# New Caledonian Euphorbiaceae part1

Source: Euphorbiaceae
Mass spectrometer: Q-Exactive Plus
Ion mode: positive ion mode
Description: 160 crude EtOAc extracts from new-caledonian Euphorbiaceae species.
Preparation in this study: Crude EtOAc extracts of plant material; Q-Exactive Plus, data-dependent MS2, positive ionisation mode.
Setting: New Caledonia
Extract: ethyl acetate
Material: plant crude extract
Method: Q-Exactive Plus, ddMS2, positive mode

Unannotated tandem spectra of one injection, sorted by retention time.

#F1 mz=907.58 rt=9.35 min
- 110.0966 (6),
- 354.2426 (10),
- 494.2274 (9),
- 495.2346 (6),
- 567.2598 (49),
- 568.2634 (91),
- 569.2659 (27),
- 595.2549 (9),
- 596.2583 (20),
- 597.2631 (6),
- 626.2734 (12),
- 627.2794 (67),
- 628.2838 (100),
- 629.2870 (35)

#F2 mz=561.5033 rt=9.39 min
- 69.0704 (37),
- 81.0703 (84),
- 83.0859 (29),
- 93.0702 (42),
- 95.0858 (100),
- 107.0857 (60),
- 109.1013 (81),
- 119.0856 (40),
- 121.1011 (64),
- 123.1169 (49),
- 135.1167 (42),
- 147.1169 (34),
- 149.1325 (45),
- 161.1320 (35)

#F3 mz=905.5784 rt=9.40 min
- 493.2196 (7),
- 494.2267 (5),
- 504.2460 (5),
- 535.2352 (4),
- 538.2534 (8),
- 539.2600 (8),
- 566.2488 (8),
- 567.2601 (100),
- 568.2632 (22),
- 595.2548 (20),
- 596.2573 (7),
- 626.2728 (31),
- 627.2808 (90),
- 628.2845 (19)

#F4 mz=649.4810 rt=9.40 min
- 81.0704 (4),
- 147.0417 (9),
- 185.0572 (12),
- 200.0806 (5),
- 203.1069 (4),
- 204.1121 (76),
- 243.0994 (11),
- 257.1146 (10),
- 271.1300 (5),
- 468.3576 (100),
- 469.3596 (20),
- 649.4787 (90)

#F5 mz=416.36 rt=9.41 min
- 57.0706 (8),
- 71.0860 (6),
- 149.0961 (5),
- 150.0675 (41),
- 151.0753 (100),
- 152.0791 (10),
- 163.0754 (6),
- 177.0910 (11),
- 191.1065 (29),
- 416.3650 (10)

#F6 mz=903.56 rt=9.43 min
- 465.2282 (10),
- 493.2626 (16),
- 503.2444 (67),
- 504.2490 (18),
- 521.2556 (38),
- 537.2501 (69),
- 538.2572 (100),
- 539.2599 (16),
- 547.2344 (22),
- 565.2452 (71),
- 566.2493 (16),
- 581.2766 (11),
- 607.2556 (13),
- 625.2652 (13)

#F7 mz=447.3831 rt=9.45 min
- 57.0706 (8),
- 69.0705 (6),
- 71.0861 (7),
- 97.1015 (4),
- 107.0857 (8),
- 135.0804 (45),
- 139.0751 (5),
- 163.0752 (32),
- 165.0909 (100),
- 166.0944 (7),
- 181.0859 (9),
- 205.1220 (6)

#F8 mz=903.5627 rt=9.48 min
- 465.2283 (12),
- 466.2354 (11),
- 493.2624 (16),
- 503.2445 (69),
- 504.2490 (15),
- 521.2553 (44),
- 537.2502 (74),
- 538.2574 (100),
- 539.2612 (18),
- 547.2341 (24),
- 565.2451 (73),
- 566.2490 (17),
- 607.2547 (14),
- 625.2660 (10)

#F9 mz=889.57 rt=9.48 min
- 485.2338 (18),
- 486.2390 (24),
- 503.2437 (19),
- 504.2486 (33),
- 515.2441 (19),
- 516.2479 (34),
- 531.2397 (56),
- 532.2426 (100),
- 533.2462 (29),
- 550.2534 (26),
- 559.2342 (27),
- 560.2377 (52),
- 561.2411 (17),
- 592.2636 (33)

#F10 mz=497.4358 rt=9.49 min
- 69.0706 (21),
- 95.0859 (16),
- 119.0858 (24),
- 121.1014 (45),
- 133.1013 (16),
- 135.0807 (16),
- 135.1170 (25),
- 145.1013 (15),
- 147.1167 (15),
- 149.0962 (28),
- 163.1124 (14),
- 187.1481 (14),
- 189.1638 (100),
- 261.2209 (19)

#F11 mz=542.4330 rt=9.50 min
- 81.0703 (4),
- 165.0906 (9),
- 187.0752 (100),
- 188.0788 (10),
- 201.0907 (8),
- 202.0991 (8),
- 203.1065 (13),
- 258.1252 (17),
- 259.1329 (28),
- 276.1357 (5),
- 277.1433 (27),
- 453.3721 (23),
- 454.3754 (5),
- 542.4352 (10)

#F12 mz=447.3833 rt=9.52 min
- 57.0706 (7),
- 69.0705 (6),
- 71.0861 (6),
- 81.0704 (4),
- 95.0860 (4),
- 107.0858 (7),
- 135.0804 (44),
- 139.0753 (6),
- 163.0753 (32),
- 165.0910 (100),
- 166.0943 (6),
- 177.0911 (4),
- 181.0857 (9),
- 205.1220 (5)

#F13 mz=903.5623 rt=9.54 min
- 465.2266 (12),
- 493.2617 (14),
- 503.2440 (73),
- 504.2469 (15),
- 521.2547 (39),
- 537.2495 (74),
- 538.2565 (100),
- 539.2604 (16),
- 547.2332 (25),
- 565.2443 (71),
- 566.2483 (18),
- 581.2760 (9),
- 607.2548 (15),
- 625.2645 (10)

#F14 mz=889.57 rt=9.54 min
- 485.2329 (19),
- 486.2385 (23),
- 503.2438 (22),
- 504.2477 (31),
- 515.2433 (22),
- 516.2473 (34),
- 531.2390 (52),
- 532.2421 (100),
- 533.2452 (32),
- 549.2471 (18),
- 550.2525 (27),
- 559.2335 (27),
- 560.2367 (49),
- 592.2631 (33)

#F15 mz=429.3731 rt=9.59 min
- 57.0706 (19),
- 71.0862 (15),
- 81.0704 (6),
- 85.1017 (8),
- 95.0860 (6),
- 149.0961 (11),
- 163.1118 (18),
- 164.0834 (6),
- 165.0911 (100),
- 175.1118 (6),
- 177.0912 (13),
- 191.1069 (14),
- 205.1224 (15),
- 219.1382 (5)

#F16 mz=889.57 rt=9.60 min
- 486.2393 (27),
- 503.2433 (20),
- 504.2487 (33),
- 515.2442 (23),
- 516.2476 (37),
- 531.2399 (58),
- 532.2429 (100),
- 533.2467 (32),
- 549.2492 (18),
- 550.2529 (29),
- 559.2338 (26),
- 560.2378 (54),
- 591.2618 (19),
- 592.2640 (30)

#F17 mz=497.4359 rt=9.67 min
- 57.0707 (80),
- 69.0706 (76),
- 71.0862 (64),
- 81.0704 (53),
- 83.0861 (74),
- 95.0859 (100),
- 107.0860 (57),
- 109.1015 (86),
- 121.1014 (89),
- 123.1172 (73),
- 135.1168 (100),
- 147.1171 (46),
- 161.1326 (53),
- 497.4341 (56)

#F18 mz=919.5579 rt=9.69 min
- 517.2237 (19),
- 519.2418 (17),
- 535.2341 (19),
- 537.2527 (7),
- 547.2341 (19),
- 553.2461 (17),
- 554.2511 (18),
- 563.2291 (100),
- 564.2330 (20),
- 573.2103 (8),
- 581.2408 (21),
- 591.2230 (26),
- 623.2494 (23),
- 641.2612 (10)

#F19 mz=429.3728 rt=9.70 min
- 57.0706 (16),
- 71.0861 (14),
- 85.1016 (8),
- 95.0859 (7),
- 149.0961 (10),
- 163.1116 (15),
- 164.0832 (10),
- 165.0909 (100),
- 166.0944 (6),
- 175.1117 (6),
- 177.0910 (13),
- 191.1065 (13),
- 205.1223 (14),
- 219.1381 (5)

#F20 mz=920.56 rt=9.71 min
- 517.2228 (16),
- 518.2311 (12),
- 535.2332 (15),
- 536.2394 (11),
- 547.2348 (17),
- 548.2369 (11),
- 554.2516 (11),
- 563.2289 (100),
- 564.2321 (57),
- 565.2377 (11),
- 581.2392 (13),
- 591.2239 (22),
- 592.2247 (13),
- 623.2503 (21)

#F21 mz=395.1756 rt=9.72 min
- 95.0859 (5),
- 98.0969 (100),
- 182.1541 (16),
- 203.1064 (8),
- 311.1172 (52),
- 312.1205 (5)

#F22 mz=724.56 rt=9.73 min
- 69.0705 (6),
- 81.0705 (7),
- 83.0861 (5),
- 95.0860 (7),
- 109.1016 (4),
- 121.1013 (4),
- 135.1169 (4),
- 137.0597 (23),
- 165.0910 (100),
- 166.0946 (9),
- 199.1118 (7),
- 203.1067 (13),
- 217.1217 (6),
- 262.2532 (16)

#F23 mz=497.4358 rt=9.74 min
- 69.0704 (10),
- 95.0858 (9),
- 105.0700 (10),
- 107.0857 (13),
- 109.1015 (9),
- 119.0855 (14),
- 121.1012 (10),
- 133.1012 (19),
- 135.1169 (10),
- 147.1166 (25),
- 161.1326 (10),
- 189.1636 (61),
- 249.1846 (100),
- 250.1878 (9)

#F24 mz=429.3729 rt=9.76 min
- 57.0705 (14),
- 71.0861 (12),
- 81.0704 (5),
- 85.1016 (7),
- 95.0859 (6),
- 149.0960 (9),
- 163.1115 (13),
- 164.0830 (14),
- 165.0908 (100),
- 166.0943 (8),
- 175.1116 (5),
- 177.0909 (12),
- 191.1065 (12),
- 205.1222 (15)

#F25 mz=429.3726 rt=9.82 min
- 57.0706 (10),
- 71.0861 (9),
- 85.1017 (5),
- 95.0859 (4),
- 149.0960 (6),
- 163.1117 (9),
- 164.0832 (23),
- 165.0910 (100),
- 166.0943 (11),
- 177.0910 (9),
- 191.1066 (8),
- 203.1068 (5),
- 205.1224 (13)

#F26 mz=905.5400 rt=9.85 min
- 493.1836 (5),
- 503.2072 (17),
- 521.2172 (17),
- 533.2183 (22),
- 539.2310 (6),
- 548.2391 (6),
- 549.2136 (100),
- 550.2161 (21),
- 559.1978 (5),
- 567.2227 (10),
- 577.2081 (25),
- 578.2100 (6),
- 609.2339 (21),
- 627.2440 (6)

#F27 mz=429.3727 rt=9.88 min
- 57.0705 (16),
- 71.0861 (13),
- 81.0703 (6),
- 85.1015 (7),
- 95.0858 (5),
- 149.0959 (9),
- 163.1115 (16),
- 164.0830 (12),
- 165.0908 (100),
- 166.0941 (8),
- 175.1115 (5),
- 177.0909 (12),
- 191.1064 (13),
- 205.1222 (15)

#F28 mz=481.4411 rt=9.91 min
- 69.0705 (60),
- 81.0704 (82),
- 93.0703 (43),
- 95.0859 (100),
- 107.0857 (77),
- 109.1014 (95),
- 119.0854 (60),
- 121.1012 (83),
- 133.1011 (44),
- 135.1167 (62),
- 147.1165 (54),
- 161.1323 (47),
- 175.1475 (49),
- 189.1638 (98)

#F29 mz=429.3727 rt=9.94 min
- 57.0706 (15),
- 71.0861 (10),
- 81.0704 (5),
- 85.1016 (6),
- 95.0859 (6),
- 109.1017 (5),
- 149.0960 (8),
- 163.1119 (11),
- 164.0831 (14),
- 165.0909 (100),
- 166.0943 (9),
- 177.0908 (11),
- 191.1065 (11),
- 205.1223 (14)

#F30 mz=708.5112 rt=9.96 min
- 57.0706 (6),
- 383.1408 (10),
- 439.2033 (49),
- 440.2068 (14),
- 495.2659 (100),
- 496.2695 (33),
- 497.2707 (5),
- 551.3279 (13),
- 552.3327 (5)

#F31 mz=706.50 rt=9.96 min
- 57.0707 (5),
- 383.1404 (12),
- 439.2034 (50),
- 440.2069 (7),
- 495.2660 (100),
- 496.2692 (17),
- 551.3286 (11)

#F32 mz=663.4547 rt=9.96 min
- 57.0706 (14),
- 327.0769 (10),
- 383.1407 (43),
- 384.1440 (5),
- 439.2032 (100),
- 440.2068 (16),
- 495.2659 (98),
- 496.2694 (16)

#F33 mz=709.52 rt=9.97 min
- 57.0706 (8),
- 383.1403 (14),
- 384.1453 (4),
- 439.2032 (52),
- 440.2069 (22),
- 441.2097 (4),
- 495.2657 (100),
- 496.2692 (52),
- 497.2724 (10),
- 551.3281 (12),
- 552.3312 (7)

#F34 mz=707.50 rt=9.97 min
- 57.0706 (7),
- 383.1404 (12),
- 439.2030 (49),
- 440.2064 (11),
- 495.2656 (100),
- 496.2688 (24),
- 551.3282 (12)

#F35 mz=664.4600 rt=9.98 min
- 57.0706 (19),
- 327.0779 (12),
- 383.1406 (49),
- 384.1442 (18),
- 439.2036 (100),
- 440.2069 (52),
- 495.2660 (87),
- 496.2695 (54),
- 497.2743 (6)

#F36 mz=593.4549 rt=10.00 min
- 327.1572 (3),
- 460.2238 (9),
- 461.2331 (6),
- 505.2208 (3),
- 533.2553 (46),
- 534.2579 (16),
- 593.4545 (100)

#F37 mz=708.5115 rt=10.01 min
- 57.0707 (6),
- 383.1405 (10),
- 439.2036 (48),
- 440.2065 (17),
- 495.2662 (100),
- 496.2701 (32),
- 551.3292 (13),
- 552.3339 (4)

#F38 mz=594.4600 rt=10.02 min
- 81.0702 (3),
- 327.1561 (5),
- 460.2222 (3),
- 461.2252 (6),
- 462.2346 (5),
- 506.2244 (3),
- 533.2538 (5),
- 534.2575 (49),
- 535.2614 (10),
- 562.2488 (2),
- 566.2809 (3),
- 594.4564 (100)

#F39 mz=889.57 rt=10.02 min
- 476.2138 (33),
- 503.2430 (55),
- 504.2479 (71),
- 516.2468 (37),
- 522.2617 (42),
- 531.2390 (47),
- 532.2419 (94),
- 549.2479 (66),
- 550.2530 (100),
- 551.2576 (49),
- 560.2365 (52),
- 592.2628 (59),
- 609.2692 (48),
- 610.2730 (83)

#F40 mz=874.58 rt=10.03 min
- 460.2221 (12),
- 461.2270 (12),
- 462.2334 (8),
- 493.2545 (4),
- 521.2468 (5),
- 533.2559 (29),
- 534.2588 (86),
- 535.2620 (80),
- 536.2646 (19),
- 592.2679 (5),
- 593.2744 (39),
- 594.2788 (100),
- 595.2827 (97),
- 596.2855 (26)

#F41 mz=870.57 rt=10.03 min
- 459.2183 (14),
- 460.2250 (6),
- 519.2394 (7),
- 533.2557 (100),
- 592.2690 (35),
- 593.2767 (100)

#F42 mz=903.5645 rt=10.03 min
- 491.2020 (8),
- 519.2415 (12),
- 531.2408 (13),
- 537.2552 (10),
- 547.2347 (8),
- 563.2297 (18),
- 564.2350 (9),
- 565.2459 (100),
- 566.2494 (28),
- 592.2681 (11),
- 593.2391 (14),
- 624.2591 (19),
- 625.2668 (67),
- 626.2699 (15)

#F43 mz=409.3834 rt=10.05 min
- 69.0705 (23),
- 81.0704 (50),
- 95.0859 (100),
- 107.0858 (31),
- 109.1015 (66),
- 121.1014 (49),
- 123.1171 (50),
- 135.1168 (43),
- 137.1325 (78),
- 147.1169 (24),
- 149.1324 (52),
- 161.1324 (32),
- 163.1481 (37),
- 271.2415 (22)

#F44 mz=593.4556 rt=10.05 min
- 460.2224 (18),
- 461.2315 (16),
- 462.2365 (5),
- 505.2183 (6),
- 533.2540 (100),
- 534.2570 (36),
- 593.4509 (42)

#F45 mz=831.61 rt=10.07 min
- 101.0712 (3),
- 134.0339 (3),
- 147.0412 (55),
- 165.0908 (3),
- 259.1667 (4),
- 311.2938 (3),
- 317.1717 (6),
- 318.1792 (61),
- 319.1830 (7),
- 452.3611 (4),
- 536.4182 (6),
- 565.3138 (4),
- 831.6087 (100)

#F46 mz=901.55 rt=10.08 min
- 489.1904 (8),
- 491.2052 (4),
- 519.2426 (5),
- 549.2080 (4),
- 563.2300 (100),
- 564.2337 (22),
- 579.2616 (5),
- 622.2440 (14),
- 623.2510 (45),
- 624.2551 (11)

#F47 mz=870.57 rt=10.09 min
- 459.2173 (14),
- 460.2244 (6),
- 519.2383 (7),
- 533.2545 (99),
- 592.2676 (35),
- 593.2755 (100)

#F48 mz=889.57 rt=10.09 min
- 476.2148 (29),
- 503.2436 (41),
- 504.2476 (49),
- 522.2625 (28),
- 531.2390 (38),
- 532.2421 (67),
- 549.2482 (62),
- 550.2532 (100),
- 551.2584 (46),
- 560.2376 (41),
- 592.2638 (49),
- 609.2690 (53),
- 610.2740 (82),
- 611.2772 (41)

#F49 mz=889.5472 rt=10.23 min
- 477.1918 (8),
- 478.1978 (6),
- 551.2291 (100),
- 552.2318 (21),
- 610.2423 (18),
- 611.2499 (68),
- 612.2539 (16)

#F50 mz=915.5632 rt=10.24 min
- 500.2211 (10),
- 531.2396 (13),
- 547.2341 (38),
- 548.2377 (9),
- 549.2508 (11),
- 560.2417 (10),
- 574.2214 (19),
- 575.2292 (100),
- 576.2328 (24),
- 577.2449 (41),
- 578.2469 (10),
- 587.2292 (40),
- 588.2328 (10),
- 591.2603 (10)

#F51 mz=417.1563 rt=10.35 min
- 98.0966 (22),
- 150.0670 (1),
- 151.0749 (5),
- 182.1535 (9),
- 217.1197 (3),
- 236.0103 (3),
- 261.1459 (1),
- 336.1706 (1),
- 385.2341 (8),
- 400.1314 (1),
- 417.1562 (100)

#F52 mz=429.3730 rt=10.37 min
- 57.0706 (19),
- 71.0861 (15),
- 81.0704 (8),
- 85.1017 (8),
- 95.0859 (9),
- 149.0961 (12),
- 163.1117 (17),
- 165.0910 (100),
- 166.0943 (8),
- 177.0910 (13),
- 191.1066 (13),
- 203.1065 (8),
- 205.1222 (12),
- 311.2944 (10)

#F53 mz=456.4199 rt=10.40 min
- 57.0705 (4),
- 60.0450 (10),
- 69.0705 (3),
- 70.0658 (6),
- 71.0861 (3),
- 81.0703 (22),
- 83.0861 (4),
- 93.0703 (5),
- 95.0860 (5),
- 107.0859 (3),
- 109.1014 (5),
- 121.1017 (3),
- 147.1172 (3),
- 456.4210 (100)

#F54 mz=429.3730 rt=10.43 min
- 57.0706 (15),
- 71.0860 (12),
- 81.0702 (6),
- 85.1015 (7),
- 149.0959 (9),
- 163.1116 (12),
- 164.0829 (44),
- 165.0908 (100),
- 177.0907 (11),
- 191.1065 (12),
- 203.1065 (7),
- 205.1219 (20),
- 219.1378 (6),
- 311.2943 (9)

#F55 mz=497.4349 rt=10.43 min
- 57.0705 (99),
- 69.0704 (100),
- 71.0861 (48),
- 81.0702 (51),
- 83.0860 (50),
- 93.0701 (47),
- 95.0858 (93),
- 97.1014 (70),
- 107.0856 (57),
- 109.1014 (69),
- 121.1011 (79),
- 123.1167 (47),
- 133.1010 (55),
- 161.1322 (55)

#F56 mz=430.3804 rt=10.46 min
- 136.0883 (5),
- 151.0752 (6),
- 164.0831 (100),
- 165.0907 (66),
- 166.0953 (14),
- 167.0703 (7),
- 205.1222 (22),
- 206.1255 (6),
- 430.3802 (13)

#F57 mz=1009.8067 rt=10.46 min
- 477.3545 (8),
- 671.5206 (14),
- 672.5254 (5),
- 689.5319 (9),
- 727.5479 (65),
- 728.5519 (16),
- 1009.8034 (100)

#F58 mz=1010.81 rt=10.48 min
- 477.3535 (8),
- 478.3575 (3),
- 671.5233 (15),
- 672.5255 (8),
- 689.5328 (9),
- 690.5332 (6),
- 727.5477 (68),
- 728.5513 (46),
- 729.5549 (9),
- 798.6304 (3),
- 1010.8069 (100)

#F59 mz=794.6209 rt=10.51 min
- 165.0909 (5),
- 203.1066 (100),
- 204.0656 (14),
- 204.1098 (17)

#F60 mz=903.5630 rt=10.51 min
- 501.2291 (18),
- 502.2370 (10),
- 503.2445 (65),
- 504.2491 (15),
- 519.2397 (12),
- 521.2595 (11),
- 531.2393 (11),
- 547.2343 (100),
- 548.2387 (33),
- 549.2496 (24),
- 579.2608 (37),
- 591.2592 (11),
- 607.2555 (67),
- 608.2598 (16)
